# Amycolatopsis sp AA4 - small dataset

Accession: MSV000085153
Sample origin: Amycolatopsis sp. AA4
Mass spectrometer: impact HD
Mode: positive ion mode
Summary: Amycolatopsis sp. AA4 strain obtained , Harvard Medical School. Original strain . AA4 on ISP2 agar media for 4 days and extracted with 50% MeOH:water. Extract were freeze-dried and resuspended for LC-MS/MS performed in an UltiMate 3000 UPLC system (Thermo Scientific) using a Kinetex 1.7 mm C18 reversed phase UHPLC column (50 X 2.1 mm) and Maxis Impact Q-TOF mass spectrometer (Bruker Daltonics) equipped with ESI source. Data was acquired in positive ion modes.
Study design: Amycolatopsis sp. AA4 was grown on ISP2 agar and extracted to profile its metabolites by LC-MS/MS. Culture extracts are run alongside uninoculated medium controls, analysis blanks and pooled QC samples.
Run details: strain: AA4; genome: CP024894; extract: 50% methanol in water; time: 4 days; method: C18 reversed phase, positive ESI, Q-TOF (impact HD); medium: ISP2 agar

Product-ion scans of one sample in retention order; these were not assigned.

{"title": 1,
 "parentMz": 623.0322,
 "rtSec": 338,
 "masses": [289.931,301.163,329.945,331.942,351.950,393.964,413.972,415.966,416.944,455.985,457.974,475.988,477.986,478.981,540.005,541.006,558.016,623.031],
 "heights": [0.057,0.041,0.043,0.114,0.051,0.217,0.092,0.092,0.044,0.140,0.047,0.215,0.363,0.040,0.869,0.117,0.284,1.000]}

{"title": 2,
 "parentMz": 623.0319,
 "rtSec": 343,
 "masses": [289.932,309.938,331.943,351.950,353.950,373.957,393.964,413.970,415.966,455.983,457.980,475.992,477.987,478.985,540.003,541.009,558.015,619.442,620.441,621.443,623.032],
 "heights": [0.050,0.039,0.132,0.071,0.050,0.048,0.157,0.131,0.121,0.191,0.057,0.217,0.323,0.046,0.874,0.092,0.305,0.305,0.424,0.138,1.000]}

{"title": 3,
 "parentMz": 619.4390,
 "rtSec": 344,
 "masses": [273.169,287.934,289.932,290.914,291.928,311.937,331.941,333.939,351.956,373.957,393.964,413.971,415.966,455.982,457.975,475.992,477.984,478.988,540.004,541.011,558.017,619.439],
 "heights": [0.071,0.039,0.046,0.048,0.051,0.038,0.090,0.052,0.080,0.037,0.190,0.111,0.159,0.145,0.052,0.222,0.358,0.055,1.000,0.072,0.258,0.806]}

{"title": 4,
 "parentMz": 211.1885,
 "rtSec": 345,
 "masses": [65.011,67.022,69.038,70.034,79.023,81.040,83.055,85.033,93.041,95.058,96.059,98.034,98.072,109.075,122.057,123.093,138.105,154.050,167.040,169.056,185.055,193.057],
 "heights": [0.042,0.244,0.068,0.060,0.116,0.473,0.071,0.033,0.067,1.000,0.031,0.049,0.036,0.181,0.030,0.070,0.040,0.048,0.040,0.104,0.060,0.051]}

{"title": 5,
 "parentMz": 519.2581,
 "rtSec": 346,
 "masses": [123.094,140.043,176.048,216.945,223.076,230.095,273.168,274.170,291.176,307.097,317.195,352.179,363.168,517.312,517.370,519.259],
 "heights": [0.009,0.008,0.010,0.008,0.007,0.007,0.122,0.009,0.007,0.008,0.007,0.006,0.009,0.008,0.013,1.000]}

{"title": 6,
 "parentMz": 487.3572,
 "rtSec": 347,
 "masses": [283.098,485.108,487.355],
 "heights": [0.041,0.386,1.000]}

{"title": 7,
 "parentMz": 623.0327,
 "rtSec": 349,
 "masses": [269.923,289.927,290.915,331.945,333.941,351.951,353.947,393.964,413.968,415.968,455.983,457.979,475.991,477.985,540.003,541.008,558.017,623.031],
 "heights": [0.046,0.065,0.042,0.083,0.046,0.079,0.050,0.171,0.081,0.098,0.199,0.057,0.187,0.406,0.981,0.121,0.247,1.000]}

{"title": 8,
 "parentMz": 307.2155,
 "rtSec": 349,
 "masses": [105.044,107.057,109.039,111.016,117.044,119.059,123.053,133.075,135.057,135.094,137.071,145.078,149.073,149.112,179.125,193.062,193.139,194.143,261.207,289.206,305.149,307.218],
 "heights": [0.035,0.065,0.098,0.036,0.049,0.038,0.229,0.035,0.127,0.039,0.033,0.098,0.048,0.033,0.083,0.047,1.000,0.105,0.037,0.037,0.044,0.240]}

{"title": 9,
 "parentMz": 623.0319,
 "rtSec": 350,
 "masses": [289.934,311.936,331.945,351.954,353.949,393.963,413.971,415.965,455.983,457.981,475.990,477.983,540.004,541.000,558.014,623.032],
 "heights": [0.043,0.047,0.073,0.074,0.046,0.159,0.092,0.143,0.203,0.061,0.147,0.337,1.000,0.089,0.301,0.980]}

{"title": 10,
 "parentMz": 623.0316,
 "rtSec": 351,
 "masses": [269.924,287.935,289.931,329.946,331.946,349.957,351.950,353.949,373.957,393.963,413.973,415.967,455.980,457.977,475.990,477.985,540.003,541.009,558.016,559.020,623.031],
 "heights": [0.056,0.056,0.058,0.081,0.096,0.040,0.060,0.048,0.040,0.242,0.113,0.155,0.193,0.065,0.217,0.350,0.893,0.113,0.322,0.040,1.000]}

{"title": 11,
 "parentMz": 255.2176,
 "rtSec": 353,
 "masses": [69.037,79.024,81.041,83.018,83.056,93.042,95.057,97.037,97.072,102.065,107.059,109.074,111.053,121.075,123.091,135.093,139.085,149.112,153.107,163.127,167.121,177.144],
 "heights": [0.633,0.413,0.932,0.177,0.712,1.000,0.879,0.629,0.582,0.213,0.595,0.547,0.436,0.415,0.185,0.553,0.169,0.357,0.195,0.248,0.236,0.152]}

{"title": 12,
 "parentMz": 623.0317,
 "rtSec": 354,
 "masses": [269.927,287.933,289.931,290.918,311.935,315.180,316.186,331.209,331.943,351.952,393.964,395.961,413.969,415.967,455.983,457.976,475.989,477.986,540.004,541.004,558.017,623.032],
 "heights": [0.038,0.043,0.062,0.041,0.048,0.269,0.045,0.096,0.127,0.077,0.205,0.049,0.130,0.165,0.169,0.061,0.217,0.331,0.915,0.118,0.287,1.000]}
